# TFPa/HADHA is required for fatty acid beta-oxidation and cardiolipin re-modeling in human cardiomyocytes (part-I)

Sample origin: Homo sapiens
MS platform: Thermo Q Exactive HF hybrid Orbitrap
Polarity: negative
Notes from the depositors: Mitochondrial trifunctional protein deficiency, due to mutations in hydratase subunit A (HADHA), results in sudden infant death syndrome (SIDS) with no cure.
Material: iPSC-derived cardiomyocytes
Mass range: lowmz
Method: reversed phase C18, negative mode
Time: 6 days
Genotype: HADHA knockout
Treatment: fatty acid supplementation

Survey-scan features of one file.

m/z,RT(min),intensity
212.0900,6.32,4.7e5
211.2288,6.32,1.9e5
212.0524,6.32,1.4e5
338.1977,6.32,1.2e5
212.1000,6.32,1.2e5
294.1794,6.32,1.3e5
837.5402,6.33,1.4e5
135.0347,6.34,1.7e5
835.5681,6.34,1.6e5
820.5482,6.35,2.1e5
127.0001,6.36,9.3e5
806.6293,6.36,7.8e5
834.5651,6.36,3.4e5
107.0238,6.36,1.8e5
766.5767,6.37,3.2e5
792.6143,6.37,3.2e5
648.5683,6.37,2.9e5
155.8933,6.37,2.5e5
810.5215,6.37,1.5e5
898.6556,6.38,4.2e5
152.3894,6.38,2.5e5
884.6396,6.38,2.0e5
721.5413,6.38,1.9e5
664.5640,6.38,1.5e5
115.0752,6.38,1.5e5
152.3932,6.38,1.4e5
1192.7950,6.38,1.4e5
155.8972,6.38,1.4e5
681.4880,6.38,1.3e5
212.1293,6.40,8.2e5
212.0152,6.40,5.9e5
529.4628,6.41,8.4e5
678.5396,6.41,3.0e5
212.1338,6.41,6.8e5
144.0556,6.41,3.5e5
832.6454,6.41,2.3e5
119.9457,6.41,1.6e5
212.0557,6.42,2.9e5
304.2481,6.42,1.3e5
689.5372,6.44,3.2e5
784.5487,6.44,2.9e5
770.5327,6.44,2.3e5
760.5046,6.44,1.6e5
473.2825,6.44,1.5e5
508.3496,6.44,1.2e5
214.0799,6.44,6.5e5
786.5209,6.44,2.5e5
212.9246,6.44,1.7e5
212.0183,6.45,9.1e5
114.9350,6.45,2.1e5
810.5646,6.47,6.1e5
796.5499,6.47,3.2e5
813.5411,6.47,1.8e5
158.9381,6.47,1.5e5
139.0059,6.48,3.9e5
134.8935,6.48,3.6e5
112.9844,6.48,2.6e5
311.1690,6.48,1.7e5
182.1402,6.48,1.3e5
828.4869,6.48,1.2e5
469.4264,6.48,2.1e5
156.0557,6.48,1.5e5
208.3502,6.48,1.5e5
215.8997,6.48,1.4e5
766.5769,6.49,4.6e5
132.0556,6.49,3.1e5
493.3599,6.49,1.9e5
420.3230,6.49,1.5e5
878.5920,6.50,2.6e5
779.5803,6.50,2.5e5
804.5924,6.50,2.3e5
612.5580,6.50,1.7e5
864.5752,6.50,1.5e5
626.5744,6.50,1.4e5
863.6594,6.50,1.3e5
345.1375,6.51,1.8e5
211.2298,6.51,1.8e5
369.1590,6.51,1.4e5
211.2266,6.52,2.8e5
212.9278,6.52,2.6e5
212.0966,6.52,1.3e5
259.1188,6.52,1.2e5
141.0000,6.53,5.8e5
208.3520,6.53,1.5e5
403.3067,6.53,1.3e5
114.9350,6.53,2.0e5
704.5604,6.54,7.2e5
939.6799,6.54,3.7e5
797.6547,6.54,3.4e5
847.6444,6.54,3.1e5
953.6951,6.54,2.7e5
294.1795,6.54,1.6e5
383.1746,6.54,1.5e5
416.2838,6.54,1.3e5
217.9231,6.54,1.3e5
133.0396,6.54,1.2e5
659.5265,6.55,7.0e5
331.2675,6.55,4.2e5
212.0155,6.57,6.7e5
313.0785,6.57,4.3e5
645.5104,6.57,3.9e5
165.0400,6.57,3.8e5
223.0278,6.57,2.4e5
359.1534,6.57,1.6e5
255.0726,6.57,1.4e5
239.0594,6.57,8.0e5
677.5370,6.57,3.8e5
663.5219,6.57,2.2e5
121.0395,6.58,2.2e5
821.6329,6.58,2.1e5
771.6374,6.58,1.9e5
171.1381,6.58,1.4e5
273.9787,6.58,1.3e5
925.6648,6.58,1.3e5
685.5420,6.59,7.2e5
848.6483,6.59,3.0e5
689.5373,6.59,2.7e5
208.3533,6.59,1.5e5
927.6793,6.59,1.5e5
226.0904,6.59,1.4e5
605.4464,6.59,1.3e5
212.1284,6.60,6.1e5
212.1356,6.60,2.1e5
582.3802,6.60,1.2e5
623.5738,6.60,7.1e5
671.5268,6.60,5.5e5
913.6640,6.60,2.5e5
212.9242,6.60,1.3e5
211.2267,6.61,2.2e5
114.9350,6.61,2.1e5
212.9271,6.61,2.0e5
875.6644,6.61,1.8e5
117.0446,6.61,1.5e5
212.1310,6.63,8.5e5
637.5895,6.63,5.5e5
141.0001,6.63,5.3e5
769.6240,6.63,2.7e5
132.3687,6.63,1.4e5
715.5530,6.63,1.4e5
874.6591,6.63,3.1e5
640.5638,6.63,2.8e5
132.3655,6.63,2.6e5
565.4399,6.63,2.5e5
613.5449,6.63,1.7e5
215.8976,6.63,1.6e5
860.6400,6.63,1.3e5
737.5515,6.63,1.3e5
212.0210,6.64,6.3e5
134.0348,6.64,2.3e5
740.6419,6.64,2.0e5
726.6267,6.64,1.3e5
743.6157,6.65,2.3e5
212.0651,6.66,9.0e5
716.5976,6.66,3.7e5
690.5816,6.66,1.9e5
212.0154,6.66,6.4e5
171.0665,6.67,1.5e5
481.3309,6.67,1.4e5
123.0552,6.67,1.3e5
116.9273,6.68,6.2e5
822.6056,6.68,1.4e5
379.2691,6.68,1.3e5
212.0865,6.69,9.3e5
105.0446,6.69,1.3e5
212.9271,6.69,1.7e5
613.5056,6.70,7.1e5
603.4768,6.70,4.3e5
788.5465,6.71,1.7e5
276.9917,6.71,1.3e5
395.2656,6.71,1.2e5
119.9458,6.72,2.8e5
211.2296,6.72,2.4e5
212.9240,6.72,2.2e5
746.5726,6.72,1.4e5
640.5642,6.73,8.5e5
613.5450,6.73,5.5e5
737.5519,6.73,4.7e5
434.3384,6.73,1.4e5
101.9325,6.74,6.5e5
139.0059,6.74,5.2e5
116.9197,6.74,1.7e5
116.9713,6.74,1.7e5
417.3223,6.74,1.3e5
116.9273,6.75,7.7e5
118.0399,6.75,4.9e5
706.5272,6.75,3.8e5
303.2329,6.75,2.2e5
102.9307,6.75,2.2e5
285.2226,6.75,1.6e5
383.1746,6.75,1.6e5
141.0522,6.75,1.6e5
577.5680,6.75,1.5e5
708.5305,6.75,1.3e5
854.5903,6.76,1.2e5
139.0059,6.77,5.6e5
707.5305,6.77,2.4e5
134.8935,6.77,2.2e5
874.7119,6.77,1.4e5
212.0524,6.79,1.5e5
610.5786,6.79,4.4e5
